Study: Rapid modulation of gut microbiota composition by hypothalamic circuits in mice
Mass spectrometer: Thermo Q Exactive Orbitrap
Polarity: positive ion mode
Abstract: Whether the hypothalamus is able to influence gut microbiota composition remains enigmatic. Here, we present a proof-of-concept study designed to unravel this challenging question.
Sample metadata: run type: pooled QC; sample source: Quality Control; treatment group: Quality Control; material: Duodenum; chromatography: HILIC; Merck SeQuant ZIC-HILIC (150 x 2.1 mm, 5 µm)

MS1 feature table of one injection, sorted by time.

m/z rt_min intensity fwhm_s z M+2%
425.2753 7.96 3.8e5 13 - -
88.1120 7.96 3.6e5 59 - -
433.2464 7.96 3.3e5 20 - -
105.0423 7.96 2.6e5 56 - -
194.1174 7.96 1.9e5 13 - -
150.0583 7.96 1.8e5 62 - -
168.0766 7.96 1.5e5 85 - -
120.1018 7.96 1.3e5 39 - -
150.0775 7.96 1.2e5 36 - -
224.0115 7.96 1.1e5 30 - -
110.5217 7.96 1.0e5 36 - -
124.0869 7.96 9.5e4 13 - -
487.3119 7.96 9.0e4 17 - -
112.0757 7.96 8.9e4 65 - -
162.0761 7.96 7.3e4 20 - -
440.3367 7.96 6.7e4 20 - -
138.9953 7.96 6.2e4 13 - -
184.9855 7.96 5.9e4 20 - -
97.0760 7.96 5.7e4 13 - -
171.0764 7.96 5.1e4 20 - -
104.1068 8.02 1.9e6 13 - -
130.1226 8.02 1.8e6 10 - -
130.1087 8.02 1.8e6 13 - -
146.1175 8.02 1.0e6 16 - -
512.3440 8.02 6.1e5 10 - -
597.2869 8.02 5.4e5 13 - -
181.0970 8.02 4.4e5 13 - -
334.1788 8.02 2.9e5 13 - -
96.0574 8.02 5.6e4 23 - -
790.5734 8.07 1.1e6 10 - -
152.0565 8.07 3.9e5 16 - -
473.2963 8.07 3.7e5 10 - -
792.5889 8.07 3.2e5 17 1 -
408.2486 8.07 2.9e5 13 - -
544.3337 8.07 1.7e5 10 - -
413.2753 8.13 7.4e5 13 - -
346.2332 8.13 6.8e5 13 - -
794.6043 8.13 5.9e5 13 1 -
140.0814 8.13 1.2e5 46 - -
217.1544 8.18 1.2e6 10 - -
387.2597 8.18 9.8e5 13 - -
768.5520 8.18 3.8e5 13 - -
76.0757 8.18 3.4e5 20 - -
431.2861 8.18 1.7e5 20 - -
768.5886 8.24 1.2e6 13 1 -
399.2598 8.24 9.8e5 17 1 -
116.1069 8.24 5.9e5 10 - -
770.5666 8.24 4.4e5 13 - -
443.2860 8.24 2.1e5 17 - -
144.0807 8.30 1.7e6 10 - -
190.0861 8.30 7.9e5 10 - -
149.0596 8.30 7.9e5 10 - -
92.0024 8.30 5.8e5 13 - -
629.3856 8.30 4.7e5 10 - -
360.2121 8.30 3.5e5 17 - -
122.0871 8.30 1.4e5 17 - -
184.0724 8.30 1.3e5 20 - -
772.5842 8.35 1.2e6 20 1 -
744.5530 8.35 3.0e5 19 - -
861.6675 8.41 1.9e6 16 1 -
215.1388 8.41 1.2e6 16 - -
732.5524 8.41 1.1e6 13 - -
104.1351 8.41 9.8e5 32 - -
336.1911 8.41 8.1e5 16 - -
800.6148 8.41 8.0e5 20 1 -
746.6048 8.41 7.7e5 19 - -
744.5888 8.41 7.1e5 16 - -
814.6298 8.41 4.6e5 19 - -
307.2221 8.46 7.8e5 13 - -
290.1593 8.46 4.8e5 19 - -
209.0919 8.51 1.5e6 9 - -
104.1005 8.51 1.0e6 13 - -
429.2700 8.51 1.0e6 13 - -
110.0199 8.51 8.8e5 39 - -
530.2970 8.51 8.0e5 13 - -
74.0964 8.51 7.9e5 13 - -
320.1631 8.51 7.8e5 19 - -
442.2651 8.51 7.3e5 13 - -
83.0577 8.51 6.6e5 36 - -
104.0969 8.51 5.9e5 16 - -
104.1166 8.51 5.9e5 16 - -
104.1213 8.51 4.9e5 16 - -
326.2068 8.51 4.8e5 22 - -
104.0979 8.51 4.7e5 13 - -
364.1884 8.51 2.4e5 25 - -
408.2125 8.51 1.6e5 13 - -
782.5689 8.56 1.8e6 16 - -
385.2437 8.56 1.4e6 16 - -
240.1084 8.56 8.7e5 9 - -
360.1910 8.56 7.5e5 19 - -
417.2334 8.56 6.6e5 9 - -
360.2124 8.56 6.2e5 16 - -
425.2751 8.56 5.3e5 16 - -
500.3071 8.56 5.3e5 32 - -
417.2703 8.56 5.1e5 16 - -
463.2544 8.56 4.8e5 9 - -
529.3345 8.56 4.3e5 19 - -
85.0282 8.56 4.2e5 16 - -
346.1964 8.56 3.4e5 16 - -
74.0598 8.56 3.2e5 9 - -
458.2973 8.56 2.1e5 19 - -
174.1123 8.56 1.7e5 16 - -
405.2145 8.56 1.5e5 48 - -
477.2353 8.56 1.5e5 22 - -
130.0974 8.62 1.8e6 13 - -
134.0811 8.62 1.7e6 10 - -
118.0650 8.62 9.9e5 26 - -
484.3119 8.62 6.9e5 16 - -
116.1070 8.62 5.5e5 13 - -
88.0757 8.62 4.0e5 32 - -
124.0586 8.62 2.6e5 35 - -
811.6676 8.67 1.2e6 10 1 -
144.9821 8.67 1.2e6 26 - -
182.9850 8.67 7.7e5 35 - -
126.0661 8.67 6.1e5 19 - -
146.9803 8.67 5.8e5 26 - -
112.0504 8.67 5.6e5 13 - -
393.2124 8.67 4.6e5 13 - -
147.1145 8.67 4.6e5 16 - -
159.1490 8.67 4.5e5 10 - -
148.1215 8.67 4.4e5 13 - -
72.0806 8.67 4.1e5 22 - -
88.1120 8.67 3.6e5 32 - -
148.1243 8.67 3.3e5 10 - -
142.1227 8.67 2.9e5 23 - -
87.0439 8.67 2.5e5 13 - -
70.0651 8.67 2.4e5 22 - -
504.2812 8.67 2.4e5 26 - -
115.0865 8.67 2.2e5 32 - -
139.0874 8.67 2.1e5 19 - -
587.2811 8.67 2.1e5 13 - -
128.1071 8.67 1.9e5 19 - -
449.2397 8.67 1.8e5 16 - -
218.1385 8.67 1.1e5 32 - -
318.2019 8.72 1.7e6 10 - -
389.2388 8.72 1.6e6 19 1 -
300.1913 8.72 1.3e6 19 - -
295.1649 8.72 9.3e5 13 - -
302.1494 8.72 9.0e5 13 - -
231.1700 8.72 8.6e5 16 - -
139.1139 8.72 7.6e5 19 - -
150.0774 8.72 6.9e5 10 - -
759.6348 8.72 6.9e5 10 - -
235.1108 8.72 6.6e5 16 - -
415.2546 8.72 6.1e5 16 - -
831.6941 8.72 3.5e5 10 - -
66.0340 8.72 3.2e5 112 - -
407.2281 8.72 3.1e5 16 - -
444.2813 8.72 2.9e5 19 - -
445.2651 8.72 2.9e5 13 - -
472.3129 8.72 2.4e5 13 - -
194.0481 8.72 1.6e5 26 - -
155.1179 8.72 1.2e5 23 - -
125.0709 8.72 1.1e5 74 - -
106.0514 8.72 1.0e5 23 - -
731.6053 8.78 1.7e6 13 - -
359.2282 8.78 1.5e6 19 - -
345.2126 8.78 1.4e6 13 - -
132.1434 8.78 1.0e6 16 - -
442.2657 8.78 7.1e5 13 - -
60.0446 8.78 5.2e5 74 - -
141.1233 8.78 4.5e5 22 - -
200.1645 8.78 2.4e5 19 - -
388.2534 8.78 9.6e4 45 - -
383.2284 8.83 1.5e6 10 - -
84.0574 8.83 1.0e6 96 - -
130.1087 8.83 6.4e5 16 - -
719.5688 8.83 5.4e5 10 - -
350.1739 8.83 3.9e5 10 - -
403.2003 8.83 3.3e5 13 - -
330.2019 8.83 2.4e5 23 - -
158.1174 8.83 1.9e5 23 - -
361.2159 8.83 1.0e5 23 - -
541.3341 8.83 1.0e5 23 - -
516.3013 8.83 6.9e4 26 - -
144.0807 8.89 1.3e6 19 - -
132.0809 8.89 1.2e6 10 - -
274.1757 8.89 1.1e6 23 1 -
417.2339 8.89 7.6e5 13 - -
346.1968 8.89 6.2e5 16 - -
560.3075 8.89 6.0e5 16 1 -
184.0721 8.89 5.1e5 29 - -
391.2003 8.89 4.8e5 16 - -
172.1191 8.89 4.3e5 13 - -
359.1030 8.89 3.8e5 13 - -
112.0757 8.89 2.3e5 13 - -
246.1332 8.89 2.3e5 19 - -
878.5320 8.89 2.2e5 13 - -
152.0705 8.89 1.5e5 19 - -
70.0652 8.89 1.3e5 23 - -
480.3442 8.94 1.7e6 10 1 -
176.1281 8.94 6.3e5 16 - -
114.0550 8.94 4.0e5 16 - -
186.1124 8.94 3.4e5 26 - -
83.0405 8.94 3.3e5 29 - -
550.3861 8.99 8.2e5 10 - -
433.2655 8.99 5.5e5 13 - -
223.1075 8.99 5.5e5 13 - -
171.1491 8.99 4.1e5 23 - -
659.3388 8.99 3.6e5 16 - -
512.3069 8.99 2.8e5 10 - -
377.1845 8.99 2.4e5 16 - -
171.1127 8.99 2.0e5 23 - -
131.0814 8.99 2.0e5 23 - -
423.2236 8.99 1.3e5 26 - -
84.0807 9.05 1.5e6 52 - -
267.1336 9.05 1.0e6 16 - -
132.1128 9.05 6.8e5 13 - -
113.0709 9.05 3.0e5 13 - -
175.1440 9.05 2.0e5 13 - -
81.0471 9.05 1.2e5 42 - -
229.1544 9.10 1.7e6 13 - -
158.0678 9.10 1.4e6 10 - -
482.3240 9.10 1.4e6 10 - -
104.0528 9.10 1.1e6 10 - -
154.0973 9.10 9.4e5 13 - -
121.1051 9.10 7.0e5 10 - -
135.0274 9.10 4.2e5 10 - -
486.2912 9.10 3.7e5 13 - -
219.1337 9.10 3.5e5 13 - -
130.0498 9.10 3.0e5 52 - -
143.0815 9.10 1.6e5 19 - -
101.0710 9.10 9.6e4 45 - -
106.0518 9.10 8.2e4 22 - -
111.0201 9.10 7.6e4 35 - -
131.5334 9.10 4.9e4 26 - -
138.0485 9.16 1.7e6 10 - -
112.0505 9.16 1.5e6 13 - -
172.0966 9.16 1.4e6 19 - -
630.3081 9.16 1.2e6 13 - -
155.0686 9.16 1.1e6 13 - -
151.0579 9.16 1.0e6 10 - -
145.1335 9.16 9.6e5 16 - -
286.1755 9.16 5.6e5 36 1 -
147.0764 9.16 4.2e5 26 - -
297.1441 9.16 4.2e5 19 - -
168.0652 9.16 2.0e5 16 - -
226.1184 9.16 1.2e5 77 - -
534.3281 9.16 1.0e5 26 - -
489.2715 9.16 9.0e4 16 - -
84.0443 9.16 7.5e4 55 - -
195.0876 9.16 5.6e4 32 - -
114.0913 9.21 1.5e6 26 1 -
202.1183 9.21 9.2e5 13 - -
83.0579 9.21 6.4e5 22 - -
60.0809 9.21 4.6e5 16 - -
300.1990 9.21 3.8e5 13 - -
187.1076 9.21 3.8e5 16 - -
352.1860 9.21 2.3e5 16 - -
430.2651 9.21 2.2e5 42 - -
532.2965 9.21 1.9e5 13 - -
444.2813 9.21 1.5e5 16 - -
140.0817 9.21 1.3e5 29 - -
81.0420 9.21 1.3e5 22 - -
175.1078 9.21 7.7e4 19 - -
113.0345 9.21 5.2e4 29 - -
167.1178 9.21 4.4e4 32 - -
318.2017 9.26 1.0e6 13 - -
120.1064 9.26 9.8e5 13 - -
120.0658 9.26 8.8e5 13 - -
120.1055 9.26 7.0e5 13 - -
124.0999 9.26 6.7e5 13 - -
120.0961 9.26 4.4e5 13 - -
144.0652 9.26 3.9e5 13 - -
281.1491 9.26 3.5e5 9 - -
161.0918 9.26 2.9e5 19 - -
129.1022 9.26 1.6e5 13 - -
462.2636 9.26 8.8e4 29 - -
61.0399 9.31 1.1e6 64 - -
88.0635 9.31 4.2e5 22 - -
304.1862 9.31 4.0e5 32 - -
116.0817 9.31 1.3e5 19 - -
126.0372 9.31 1.1e5 16 - -
192.1016 9.31 7.8e4 13 - -
107.0603 9.31 4.5e4 26 - -
147.0893 9.37 1.9e5 10 - -
713.0663 9.42 1.3e6 19 - -
179.0403 9.42 1.3e6 22 - -
177.0433 9.42 1.2e6 22 - -
711.0691 9.42 1.1e6 19 - -
715.0634 9.42 1.1e6 19 - -
181.0375 9.42 3.8e5 22 - -
434.2061 9.42 3.3e5 13 - -
228.1074 9.48 9.4e4 22 - -
456.2809 9.53 1.2e6 13 1 -
295.1283 9.53 1.0e6 10 1 -
377.1849 9.53 9.1e5 16 - -
332.1809 9.53 7.9e5 32 - -
83.0577 9.53 6.0e5 13 - -
614.3499 9.53 4.7e5 13 - -
417.2336 9.53 4.5e5 13 - -
111.0553 9.53 4.2e5 51 - -
117.1023 9.53 4.0e5 23 - -
190.1071 9.53 3.5e5 10 - -
461.2600 9.53 3.2e5 19 - -
446.2604 9.53 2.9e5 26 1 -
346.1967 9.53 2.9e5 13 - -
129.0658 9.53 2.8e5 58 - -
391.1981 9.53 2.5e5 23 - -
477.2817 9.53 2.4e5 23 - -
126.0548 9.53 2.4e5 32 - -
172.0966 9.53 2.1e5 19 - -
83.0566 9.53 1.9e5 29 - -
322.1425 9.53 1.9e5 22 - -
128.0817 9.53 1.7e5 39 - -
174.1123 9.53 1.6e5 19 - -
213.9827 9.53 1.6e5 19 - -
318.1476 9.53 1.5e5 19 - -
106.0524 9.53 1.1e5 32 - -
167.0815 9.53 1.0e5 19 - -
172.9562 9.53 1.0e5 35 - -
89.0708 9.53 7.0e4 19 - -
179.0636 9.53 6.2e4 29 - -
124.0758 9.53 4.7e4 26 - -
239.0514 9.59 1.4e6 10 - -
118.0808 9.59 1.3e6 13 - -
118.0795 9.59 1.0e6 13 - -
215.1388 9.59 9.0e5 22 - -
758.5683 9.59 7.9e5 19 1 15
423.2596 9.59 5.3e5 16 - -
786.6004 9.59 5.1e5 29 1 24
397.2438 9.59 4.4e5 13 - -
286.1756 9.59 3.9e5 26 - -
330.2018 9.59 3.6e5 16 - -
543.3127 9.59 2.8e5 13 - -
782.5679 9.59 2.5e5 29 - -
401.2388 9.59 1.7e5 26 - -
421.2435 9.59 1.5e5 9 - -
338.1705 9.59 1.5e5 22 - -
784.5799 9.59 1.4e5 48 - -
378.1663 9.59 1.2e5 16 - -
527.3183 9.59 8.8e4 23 - -
442.2650 9.59 8.0e4 39 - -
159.1127 9.64 1.2e6 13 - -
387.2232 9.64 1.0e6 19 1 -
136.0426 9.64 5.5e5 13 - -
123.1026 9.64 4.7e5 16 - -
382.1968 9.64 1.6e5 22 - -
380.1812 9.64 1.2e5 22 - -
127.0865 9.64 1.2e5 61 - -
142.0862 9.64 1.1e5 26 - -
810.5980 9.64 6.8e4 23 - -
359.2284 9.69 1.2e6 13 - -
247.1285 9.69 6.7e5 19 1 -
304.1862 9.69 5.9e5 29 - -
357.2127 9.69 5.5e5 29 1 -
318.1656 9.69 4.0e5 19 - -
405.2341 9.69 3.2e5 13 - -
431.2493 9.69 2.9e5 16 - -
460.2761 9.69 2.8e5 22 - -
150.1125 9.69 2.4e5 19 - -
217.1545 9.69 2.4e5 22 - -
180.1018 9.69 1.6e5 19 - -
703.3190 9.69 1.6e5 13 - -
441.2156 9.69 1.2e5 22 - -
474.2548 9.69 1.1e5 16 - -
122.0842 9.69 9.7e4 29 - -
184.9854 9.69 8.5e4 19 - -
174.1276 9.69 7.3e4 58 - -
151.0965 9.69 5.9e4 22 - -
86.0235 9.69 5.5e4 32 - -
316.1862 9.74 1.9e6 13 1 -
184.0637 9.74 1.1e6 10 - -
272.1600 9.74 7.9e5 16 - -
472.2760 9.74 5.9e5 13 - -
376.1859 9.74 4.9e5 22 - -
361.2075 9.74 4.3e5 48 - -
399.2707 9.74 3.2e5 19 - -
416.2496 9.74 2.9e5 26 - -
242.1495 9.74 2.6e5 19 - -
458.2603 9.74 2.6e5 16 - -
243.1339 9.74 2.1e5 19 - -
187.1076 9.74 2.1e5 19 - -
486.2914 9.74 1.9e5 13 - -
490.2868 9.74 1.8e5 19 - -
141.1022 9.74 1.5e5 29 - -
195.1227 9.74 1.4e5 29 - -
106.0685 9.74 6.6e4 23 - -
279.1335 9.80 1.7e6 13 1 -
148.0603 9.80 9.0e5 19 - -
334.1967 9.80 4.3e5 16 - -
243.1826 9.80 4.2e5 19 - -
488.2495 9.80 3.4e5 19 - -
462.2375 9.80 3.0e5 13 - -
292.1320 9.80 2.8e5 19 - -
139.0501 9.80 2.7e5 26 - -
116.0818 9.80 2.5e5 13 - -
371.2647 9.80 1.9e5 26 - -
348.1582 9.80 1.9e5 16 - -
281.1489 9.80 1.7e5 26 - -
160.1332 9.80 1.7e5 70 - -
332.1699 9.80 1.4e5 13 - -
130.1087 9.80 1.4e5 29 - -
142.1226 9.80 1.3e5 26 - -
83.0658 9.80 1.2e5 64 - -
492.2456 9.80 1.1e5 22 - -
487.2865 9.80 9.0e4 22 - -
93.0447 9.80 7.7e4 58 - -
69.0448 9.80 6.7e4 39 - -
203.1389 9.85 1.8e6 16 1 -
